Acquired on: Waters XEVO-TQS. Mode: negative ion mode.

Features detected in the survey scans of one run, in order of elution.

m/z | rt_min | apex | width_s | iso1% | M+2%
61.957 | 7.21 | 1.1e6 | 8 | - | -
141.050 | 7.21 | 8.8e5 | 16 | - | -
116.587 | 7.24 | 4.6e6 | 20 | - | -
116.907 | 7.24 | 4.6e6 | 14 | - | -
117.163 | 7.24 | 4.3e6 | 8 | - | -
173.519 | 7.24 | 3.5e6 | 18 | - | -
310.554 | 7.24 | 3.0e6 | 12 | - | -
95.324 | 7.24 | 2.7e6 | 18 | - | -
58.370 | 7.24 | 2.7e6 | 18 | - | -
255.165 | 7.24 | 2.6e6 | 20 | - | -
293.393 | 7.24 | 2.6e6 | 35 | - | -
310.490 | 7.24 | 2.4e6 | 24 | - | -
255.229 | 7.24 | 2.3e6 | 45 | - | -
213.478 | 7.24 | 2.2e6 | 14 | - | -
216.744 | 7.24 | 2.0e6 | 27 | - | -
163.016 | 7.24 | 2.0e6 | 57 | - | -
293.521 | 7.24 | 1.9e6 | 8 | - | -
282.956 | 7.24 | 1.5e6 | 16 | - | -
322.848 | 7.24 | 1.4e6 | 12 | - | -
61.893 | 7.24 | 1.4e6 | 8 | - | -
263.746 | 7.24 | 1.3e6 | 8 | - | -
155.716 | 7.24 | 1.2e6 | 14 | - | -
173.455 | 7.27 | 4.6e6 | 14 | - | -
116.523 | 7.27 | 4.6e6 | 18 | - | -
119.212 | 7.27 | 3.6e6 | 18 | - | -
273.991 | 7.27 | 3.4e6 | 20 | - | -
274.055 | 7.27 | 3.1e6 | 31 | - | -
118.892 | 7.27 | 2.9e6 | 18 | - | -
273.927 | 7.27 | 2.9e6 | 10 | - | -
119.276 | 7.27 | 2.6e6 | 16 | - | -
174.159 | 7.27 | 2.5e6 | 33 | - | -
119.340 | 7.27 | 2.5e6 | 10 | - | -
174.415 | 7.27 | 2.4e6 | 22 | - | -
340.777 | 7.27 | 2.0e6 | 22 | - | -
77.008 | 7.27 | 2.0e6 | 10 | - | -
255.614 | 7.27 | 1.9e6 | 41 | - | -
340.841 | 7.27 | 1.7e6 | 27 | - | -
174.287 | 7.27 | 1.6e6 | 18 | - | -
133.237 | 7.27 | 1.6e6 | 20 | - | -
169.740 | 7.27 | 1.2e6 | 27 | - | -
211.301 | 7.31 | 1.6e6 | 18 | - | -
170.765 | 7.34 | 1.9e6 | 10 | - | -
282.764 | 7.34 | 1.3e6 | 16 | - | -
262.785 | 7.38 | 3.7e6 | 20 | - | -
273.543 | 7.38 | 1.7e6 | 57 | - | -
208.739 | 7.38 | 1.4e6 | 14 | - | -
274.952 | 7.38 | 1.3e6 | 16 | - | -
262.529 | 7.41 | 2.2e6 | 55 | - | -
163.272 | 7.41 | 1.6e6 | 45 | - | -
272.775 | 7.44 | 2.6e6 | 31 | - | -
272.903 | 7.44 | 2.4e6 | 14 | - | -
272.967 | 7.44 | 2.2e6 | 10 | - | -
292.369 | 7.44 | 1.8e6 | 22 | - | -
216.680 | 7.44 | 1.6e6 | 41 | - | -
283.084 | 7.44 | 1.6e6 | 10 | - | -
263.106 | 7.48 | 4.5e6 | 29 | - | -
61.957 | 7.48 | 2.2e6 | 14 | - | -
155.972 | 7.48 | 1.8e6 | 59 | - | -
340.585 | 7.48 | 1.6e6 | 24 | - | -
310.618 | 7.51 | 4.6e6 | 12 | - | -
233.521 | 7.51 | 2.6e6 | 10 | - | -
156.740 | 7.51 | 2.2e6 | 12 | - | -
335.462 | 7.51 | 2.1e6 | 16 | - | -
208.996 | 7.51 | 2.0e6 | 33 | - | -
293.457 | 7.51 | 1.9e6 | 16 | - | -
196.764 | 7.51 | 1.6e6 | 27 | - | -
233.649 | 7.51 | 1.5e6 | 49 | - | -
275.400 | 7.51 | 1.5e6 | 24 | - | -
155.652 | 7.51 | 1.4e6 | 22 | - | -
132.981 | 7.51 | 1.3e6 | 24 | - | -
157.317 | 7.51 | 1.2e6 | 12 | - | -
292.561 | 7.55 | 4.6e6 | 22 | - | -
169.548 | 7.55 | 4.5e6 | 16 | - | -
174.607 | 7.55 | 3.8e6 | 16 | - | -
263.490 | 7.55 | 3.6e6 | 16 | - | -
156.932 | 7.55 | 2.7e6 | 35 | - | -
219.690 | 7.55 | 2.5e6 | 14 | - | -
118.636 | 7.55 | 2.5e6 | 18 | - | -
263.618 | 7.55 | 2.4e6 | 37 | - | -
173.903 | 7.55 | 2.4e6 | 31 | - | -
234.610 | 7.55 | 2.2e6 | 16 | - | -
235.314 | 7.55 | 1.9e6 | 35 | - | -
119.276 | 7.55 | 1.8e6 | 8 | - | -
162.952 | 7.55 | 1.6e6 | 18 | - | -
170.125 | 7.55 | 1.5e6 | 12 | - | -
264.002 | 7.55 | 1.5e6 | 14 | - | -
202.784 | 7.55 | 1.4e6 | 18 | - | -
62.149 | 7.55 | 1.4e6 | 8 | - | -
196.252 | 7.55 | 1.4e6 | 33 | - | -
361.779 | 7.55 | 1.4e6 | 20 | - | -
273.223 | 7.55 | 1.2e6 | 16 | - | -
283.532 | 7.55 | 9.5e5 | 16 | - | -
174.351 | 7.58 | 2.3e6 | 16 | - | -
61.893 | 7.58 | 2.1e6 | 12 | - | -
316.957 | 7.58 | 1.9e6 | 27 | - | -
196.700 | 7.58 | 1.9e6 | 20 | - | -
273.287 | 7.58 | 1.7e6 | 14 | - | -
196.957 | 7.58 | 1.6e6 | 67 | - | -
195.996 | 7.58 | 1.5e6 | 20 | - | -
341.353 | 7.58 | 1.3e6 | 24 | - | -
237.107 | 7.58 | 9.7e5 | 22 | - | -
233.457 | 7.61 | 3.4e6 | 12 | - | -
119.020 | 7.61 | 3.3e6 | 12 | - | -
173.711 | 7.61 | 2.9e6 | 16 | - | -
173.647 | 7.61 | 2.9e6 | 39 | - | -
173.839 | 7.61 | 2.6e6 | 18 | - | -
61.765 | 7.61 | 2.1e6 | 12 | - | -
196.893 | 7.61 | 2.1e6 | 27 | - | -
274.888 | 7.61 | 1.4e6 | 22 | - | -
233.970 | 7.61 | 1.0e6 | 24 | - | -
274.183 | 7.65 | 2.1e6 | 39 | - | -
202.976 | 7.65 | 2.0e6 | 29 | - | -
202.720 | 7.65 | 1.9e6 | 31 | - | -
334.694 | 7.65 | 1.8e6 | 24 | - | -
210.917 | 7.65 | 1.7e6 | 18 | - | -
370.679 | 7.65 | 1.0e6 | 31 | - | -
220.394 | 7.65 | 9.9e5 | 14 | - | -
292.625 | 7.68 | 3.2e6 | 18 | - | -
255.293 | 7.68 | 2.1e6 | 43 | - | -
175.376 | 7.68 | 1.7e6 | 18 | - | -
208.739 | 7.72 | 2.0e6 | 10 | - | -
162.760 | 7.72 | 1.5e6 | 24 | - | -
255.421 | 7.72 | 1.2e6 | 10 | - | -
282.956 | 7.72 | 1.0e6 | 16 | - | -
232.369 | 7.75 | 2.1e6 | 10 | - | -
273.031 | 7.75 | 1.6e6 | 22 | - | -
362.483 | 7.75 | 1.4e6 | 10 | - | -
335.334 | 7.78 | 2.0e6 | 20 | - | -
244.920 | 7.82 | 3.0e6 | 35 | - | -
272.711 | 7.82 | 2.2e6 | 22 | - | -
119.340 | 7.85 | 3.4e6 | 16 | - | -
283.020 | 7.85 | 2.3e6 | 22 | - | -
172.302 | 7.85 | 1.9e6 | 14 | - | -
283.212 | 7.85 | 1.9e6 | 14 | - | -
195.932 | 7.85 | 1.9e6 | 12 | - | -
337.127 | 7.85 | 1.5e6 | 14 | - | -
155.524 | 7.85 | 1.3e6 | 12 | - | -
173.455 | 7.88 | 4.5e6 | 18 | - | -
95.196 | 7.88 | 4.1e6 | 16 | - | -
154.371 | 7.88 | 3.8e6 | 10 | - | -
310.746 | 7.88 | 3.4e6 | 29 | - | -
244.792 | 7.88 | 2.9e6 | 27 | - | -
155.844 | 7.88 | 2.8e6 | 47 | - | -
173.775 | 7.88 | 2.6e6 | 14 | - | -
196.188 | 7.88 | 2.1e6 | 12 | - | -
217.320 | 7.88 | 1.9e6 | 57 | - | -
196.124 | 7.88 | 1.6e6 | 12 | - | -
340.841 | 7.88 | 1.6e6 | 16 | - | -
195.740 | 7.88 | 1.5e6 | 10 | - | -
235.507 | 7.88 | 1.5e6 | 18 | - | -
293.585 | 7.88 | 1.2e6 | 22 | - | -
156.164 | 7.88 | 1.2e6 | 27 | - | -
244.856 | 7.92 | 3.8e6 | 10 | - | -
263.554 | 7.92 | 3.4e6 | 16 | - | -
311.322 | 7.92 | 2.6e6 | 16 | - | -
61.829 | 7.92 | 2.2e6 | 20 | - | -
76.880 | 7.92 | 2.1e6 | 20 | - | -
61.765 | 7.92 | 2.1e6 | 10 | - | -
157.381 | 7.92 | 2.1e6 | 35 | - | -
76.623 | 7.92 | 2.0e6 | 29 | - | -
233.585 | 7.92 | 1.9e6 | 31 | - | -
171.213 | 7.92 | 1.9e6 | 45 | - | -
61.701 | 7.92 | 1.8e6 | 10 | - | -
195.804 | 7.92 | 1.8e6 | 47 | - | -
59.459 | 7.92 | 1.7e6 | 12 | - | -
316.765 | 7.92 | 1.6e6 | 20 | - | -
163.016 | 7.92 | 1.5e6 | 14 | - | -
213.606 | 7.92 | 1.4e6 | 14 | - | -
219.690 | 7.92 | 1.4e6 | 18 | - | -
340.905 | 7.92 | 1.4e6 | 24 | - | -
314.652 | 7.92 | 1.3e6 | 37 | - | -
156.100 | 7.92 | 1.3e6 | 43 | - | -
177.745 | 7.92 | 1.1e6 | 14 | - | -
61.509 | 7.92 | 1.1e6 | 12 | - | -
213.350 | 7.95 | 3.3e6 | 16 | - | -
155.459 | 7.95 | 2.8e6 | 10 | - | -
76.944 | 7.95 | 2.2e6 | 20 | - | -
76.751 | 7.95 | 2.2e6 | 33 | - | -
234.994 | 7.95 | 2.0e6 | 20 | - | -
157.317 | 7.95 | 1.9e6 | 16 | - | -
196.316 | 7.95 | 1.9e6 | 18 | - | -
213.478 | 7.95 | 1.8e6 | 16 | - | -
255.678 | 7.95 | 1.7e6 | 16 | - | -
274.696 | 7.95 | 1.5e6 | 24 | - | -
273.863 | 7.95 | 1.4e6 | 20 | - | -
155.908 | 7.95 | 1.4e6 | 14 | - | -
322.848 | 7.95 | 1.3e6 | 18 | - | -
133.173 | 7.95 | 1.2e6 | 33 | - | -
255.742 | 7.95 | 1.1e6 | 27 | - | -
362.035 | 7.95 | 9.0e5 | 18 | - | -
95.132 | 7.99 | 4.5e6 | 12 | - | -
58.370 | 7.99 | 4.0e6 | 8 | - | -
173.519 | 7.99 | 3.8e6 | 18 | - | -
310.874 | 7.99 | 3.6e6 | 39 | - | -
311.002 | 7.99 | 3.0e6 | 22 | - | -
58.306 | 7.99 | 2.9e6 | 10 | - | -
61.893 | 7.99 | 2.7e6 | 14 | - | -
117.355 | 7.99 | 2.3e6 | 18 | - | -
212.454 | 7.99 | 2.1e6 | 63 | - | -
95.324 | 7.99 | 2.1e6 | 33 | - | -
77.200 | 7.99 | 1.9e6 | 12 | - | -
310.426 | 7.99 | 1.8e6 | 43 | - | -
254.909 | 7.99 | 1.7e6 | 43 | - | -
61.637 | 7.99 | 1.7e6 | 14 | - | -
163.208 | 7.99 | 1.7e6 | 29 | - | -
264.066 | 7.99 | 1.5e6 | 43 | - | -
283.276 | 7.99 | 1.5e6 | 35 | - | -
272.903 | 7.99 | 1.5e6 | 18 | - | -
77.264 | 7.99 | 1.4e6 | 10 | - | -
94.428 | 7.99 | 1.3e6 | 16 | - | -
341.161 | 7.99 | 1.1e6 | 24 | - | -
317.341 | 7.99 | 1.1e6 | 18 | - | -
94.876 | 8.02 | 4.2e6 | 20 | - | -
310.682 | 8.02 | 3.7e6 | 18 | - | -
310.810 | 8.02 | 3.0e6 | 8 | - | -
273.991 | 8.02 | 1.9e6 | 39 | - | -
234.098 | 8.02 | 1.9e6 | 14 | - | -
340.649 | 8.02 | 1.7e6 | 65 | - | -
62.149 | 8.02 | 1.7e6 | 31 | - | -
281.227 | 8.02 | 1.5e6 | 16 | - | -
274.440 | 8.02 | 1.5e6 | 14 | - | -
197.021 | 8.02 | 1.1e6 | 18 | - | -
209.060 | 8.02 | 1.1e6 | 29 | - | -
341.289 | 8.02 | 1.1e6 | 18 | - | -
315.036 | 8.02 | 1.0e6 | 27 | - | -
292.817 | 8.05 | 4.1e6 | 24 | - | -
244.600 | 8.05 | 2.4e6 | 39 | - | -
311.194 | 8.05 | 2.0e6 | 51 | - | -
340.713 | 8.05 | 1.5e6 | 24 | - | -
169.804 | 8.05 | 1.5e6 | 29 | - | -
283.340 | 8.05 | 1.1e6 | 12 | - | -
263.170 | 8.09 | 4.2e6 | 24 | - | -
292.561 | 8.09 | 4.0e6 | 12 | - | -
272.967 | 8.09 | 2.2e6 | 24 | - | -
156.740 | 8.09 | 2.1e6 | 47 | - | -
212.390 | 8.09 | 2.0e6 | 22 | - | -
234.482 | 8.09 | 1.1e6 | 14 | - | -
212.133 | 8.09 | 1.1e6 | 16 | - | -
218.601 | 8.12 | 2.4e6 | 77 | - | -
273.479 | 8.12 | 2.3e6 | 24 | - | -
118.060 | 8.12 | 1.7e6 | 10 | - | -
196.124 | 8.12 | 1.3e6 | 20 | - | -
216.680 | 8.16 | 2.6e6 | 8 | - | -
234.034 | 8.16 | 1.9e6 | 18 | - | -
317.085 | 8.16 | 1.7e6 | 14 | - | -
195.932 | 8.16 | 1.6e6 | 24 | - | -
273.351 | 8.19 | 3.2e6 | 8 | - | -
262.529 | 8.19 | 2.6e6 | 18 | - | -
195.676 | 8.19 | 2.0e6 | 18 | - | -
273.159 | 8.19 | 1.9e6 | 10 | - | -
255.229 | 8.19 | 1.8e6 | 45 | - | -
316.573 | 8.19 | 1.4e6 | 16 | - | -
116.651 | 8.22 | 4.7e6 | 18 | - | -
118.828 | 8.22 | 3.4e6 | 14 | - | -
174.223 | 8.22 | 2.8e6 | 16 | - | -
245.432 | 8.22 | 2.6e6 | 39 | - | -
162.888 | 8.22 | 2.0e6 | 41 | - | -
162.952 | 8.22 | 2.0e6 | 8 | - | -
118.508 | 8.22 | 1.9e6 | 18 | - | -
195.740 | 8.22 | 1.6e6 | 22 | - | -
273.543 | 8.22 | 1.5e6 | 10 | - | -
132.917 | 8.22 | 1.2e6 | 16 | - | -
169.548 | 8.26 | 4.1e6 | 14 | - | -
233.393 | 8.26 | 4.1e6 | 16 | - | -
155.459 | 8.26 | 3.1e6 | 12 | - | -
245.176 | 8.26 | 3.0e6 | 16 | - | -
61.893 | 8.26 | 2.6e6 | 12 | - | -
317.213 | 8.26 | 2.2e6 | 12 | - | -
155.652 | 8.26 | 2.1e6 | 16 | - | -
316.893 | 8.26 | 2.0e6 | 47 | - | -
162.696 | 8.26 | 2.0e6 | 45 | - | -
311.386 | 8.26 | 1.9e6 | 12 | - | -
335.398 | 8.26 | 1.8e6 | 24 | - | -
196.188 | 8.26 | 1.8e6 | 29 | - | -
263.618 | 8.26 | 1.7e6 | 31 | - | -
162.760 | 8.26 | 1.6e6 | 39 | - | -
162.632 | 8.26 | 1.5e6 | 18 | - | -
275.080 | 8.26 | 1.5e6 | 27 | - | -
196.636 | 8.26 | 1.2e6 | 16 | - | -
286.926 | 8.26 | 1.2e6 | 16 | - | -
58.306 | 8.29 | 4.6e6 | 10 | - | -
293.329 | 8.29 | 3.6e6 | 16 | - | -
316.829 | 8.29 | 3.1e6 | 16 | - | -
62.021 | 8.29 | 2.9e6 | 10 | - | -
219.626 | 8.29 | 2.8e6 | 18 | - | -
335.206 | 8.29 | 2.7e6 | 22 | - | -
208.932 | 8.29 | 2.5e6 | 35 | - | -
163.144 | 8.29 | 2.2e6 | 20 | - | -
274.247 | 8.29 | 2.2e6 | 10 | - | -
255.357 | 8.29 | 2.1e6 | 27 | - | -
208.675 | 8.29 | 2.1e6 | 27 | - | -
273.415 | 8.29 | 2.1e6 | 20 | - | -
293.393 | 8.29 | 2.1e6 | 16 | - | -
208.996 | 8.29 | 1.8e6 | 18 | - | -
317.021 | 8.29 | 1.8e6 | 22 | - | -
118.124 | 8.29 | 1.8e6 | 16 | - | -
370.807 | 8.29 | 1.6e6 | 22 | - | -
195.548 | 8.29 | 1.5e6 | 16 | - | -
196.316 | 8.29 | 1.4e6 | 16 | - | -
196.828 | 8.29 | 1.3e6 | 27 | - | -
317.277 | 8.29 | 1.1e6 | 20 | - | -
322.784 | 8.29 | 1.0e6 | 14 | - | -
94.684 | 8.33 | 4.4e6 | 10 | - | -
58.370 | 8.33 | 4.0e6 | 10 | - | -
117.291 | 8.33 | 4.0e6 | 10 | - | -
156.612 | 8.33 | 2.2e6 | 39 | - | -
163.080 | 8.33 | 1.9e6 | 16 | - | -
233.842 | 8.33 | 1.6e6 | 29 | - | -
76.944 | 8.33 | 1.4e6 | 12 | - | -
313.115 | 8.33 | 1.4e6 | 18 | - | -
62.213 | 8.33 | 1.4e6 | 10 | - | -
351.790 | 8.33 | 1.4e6 | 16 | - | -
196.508 | 8.33 | 1.0e6 | 31 | - | -
370.679 | 8.33 | 9.8e5 | 31 | - | -
173.583 | 8.36 | 3.6e6 | 20 | - | -
173.647 | 8.36 | 3.3e6 | 12 | - | -
293.265 | 8.36 | 3.2e6 | 18 | - | -
162.824 | 8.36 | 2.3e6 | 33 | - | -
340.969 | 8.36 | 2.1e6 | 39 | - | -
293.457 | 8.36 | 1.9e6 | 14 | - | -
195.868 | 8.36 | 1.8e6 | 37 | - | -
282.892 | 8.36 | 1.6e6 | 49 | - | -
195.996 | 8.36 | 1.5e6 | 63 | - | -
76.687 | 8.36 | 1.5e6 | 14 | - | -
315.100 | 8.36 | 1.2e6 | 22 | - | -
157.060 | 8.39 | 2.8e6 | 22 | - | -
197.021 | 8.39 | 2.3e6 | 12 | - | -
245.496 | 8.39 | 2.2e6 | 29 | - | -
233.649 | 8.39 | 1.8e6 | 24 | - | -
235.122 | 8.39 | 1.8e6 | 59 | - | -
61.957 | 8.39 | 1.7e6 | 16 | - | -
170.060 | 8.39 | 1.7e6 | 20 | - | -
255.485 | 8.39 | 1.7e6 | 35 | - | -
255.614 | 8.39 | 1.4e6 | 16 | - | -
245.560 | 8.39 | 1.3e6 | 24 | - | -
311.643 | 8.39 | 1.3e6 | 24 | - | -
280.971 | 8.39 | 1.2e6 | 31 | - | -
272.775 | 8.43 | 1.8e6 | 18 | - | -
158.982 | 8.43 | 1.1e6 | 29 | - | -
273.991 | 8.46 | 2.7e6 | 39 | - | -
216.936 | 8.46 | 2.3e6 | 14 | - | -
216.680 | 8.46 | 1.7e6 | 16 | - | -
272.583 | 8.50 | 2.4e6 | 12 | - | -
273.031 | 8.50 | 2.3e6 | 41 | - | -
273.095 | 8.50 | 1.9e6 | 27 | - | -
316.957 | 8.50 | 1.5e6 | 8 | - | -
175.055 | 8.53 | 4.1e6 | 31 | - | -
173.967 | 8.53 | 2.7e6 | 24 | - | -
234.674 | 8.53 | 2.2e6 | 35 | - | -
283.212 | 8.53 | 1.7e6 | 18 | - | -
272.903 | 8.53 | 1.6e6 | 24 | - | -
340.905 | 8.53 | 1.5e6 | 27 | - | -
272.519 | 8.53 | 1.4e6 | 10 | - | -
188.824 | 8.53 | 1.1e6 | 27 | - | -
292.497 | 8.56 | 4.0e6 | 49 | - | -
232.369 | 8.56 | 1.7e6 | 37 | - | -
255.549 | 8.56 | 1.7e6 | 31 | - | -
335.334 | 8.56 | 1.5e6 | 59 | - | -
202.720 | 8.56 | 1.3e6 | 24 | - | -
169.676 | 8.56 | 1.2e6 | 20 | - | -
119.276 | 8.60 | 2.4e6 | 39 | - | -
195.548 | 8.60 | 2.2e6 | 20 | - | -
273.863 | 8.60 | 2.1e6 | 33 | - | -
234.290 | 8.60 | 1.6e6 | 31 | - | -
170.893 | 8.60 | 1.4e6 | 12 | - | -
287.182 | 8.60 | 1.4e6 | 18 | - | -
234.098 | 8.60 | 1.3e6 | 37 | - | -
210.917 | 8.60 | 1.2e6 | 22 | - | -
336.743 | 8.60 | 1.2e6 | 27 | - | -
195.356 | 8.63 | 4.3e6 | 10 | - | -
173.519 | 8.63 | 4.0e6 | 10 | - | -
174.991 | 8.63 | 3.4e6 | 41 | - | -
61.701 | 8.63 | 1.9e6 | 35 | - | -
209.252 | 8.63 | 1.9e6 | 22 | - | -
162.632 | 8.63 | 1.7e6 | 12 | - | -
61.893 | 8.63 | 1.5e6 | 14 | - | -
61.957 | 8.63 | 1.4e6 | 12 | - | -
274.504 | 8.63 | 1.4e6 | 16 | - | -
316.765 | 8.63 | 1.4e6 | 16 | - | -
254.909 | 8.63 | 1.2e6 | 14 | - | -
293.521 | 8.63 | 1.2e6 | 8 | - | -
281.163 | 8.63 | 8.6e5 | 10 | - | -
263.426 | 8.67 | 4.0e6 | 12 | - | -
341.033 | 8.67 | 3.7e6 | 14 | - | -
274.247 | 8.67 | 3.6e6 | 16 | - | -
168.331 | 8.67 | 3.3e6 | 12 | - | -
94.940 | 8.67 | 3.1e6 | 33 | - | -
59.459 | 8.67 | 3.0e6 | 8 | - | -
274.183 | 8.67 | 3.0e6 | 18 | - | -
340.841 | 8.67 | 2.7e6 | 20 | - | -
77.008 | 8.67 | 2.5e6 | 20 | - | -
273.799 | 8.67 | 2.5e6 | 20 | - | -
234.994 | 8.67 | 2.3e6 | 22 | - | -
155.524 | 8.67 | 2.1e6 | 20 | - | -
283.148 | 8.67 | 1.8e6 | 43 | - | -
157.253 | 8.67 | 1.3e6 | 16 | - | -
274.376 | 8.67 | 1.2e6 | 22 | - | -
220.522 | 8.67 | 1.1e6 | 22 | - | -
310.874 | 8.70 | 3.7e6 | 20 | - | -
94.620 | 8.70 | 3.1e6 | 37 | - | -
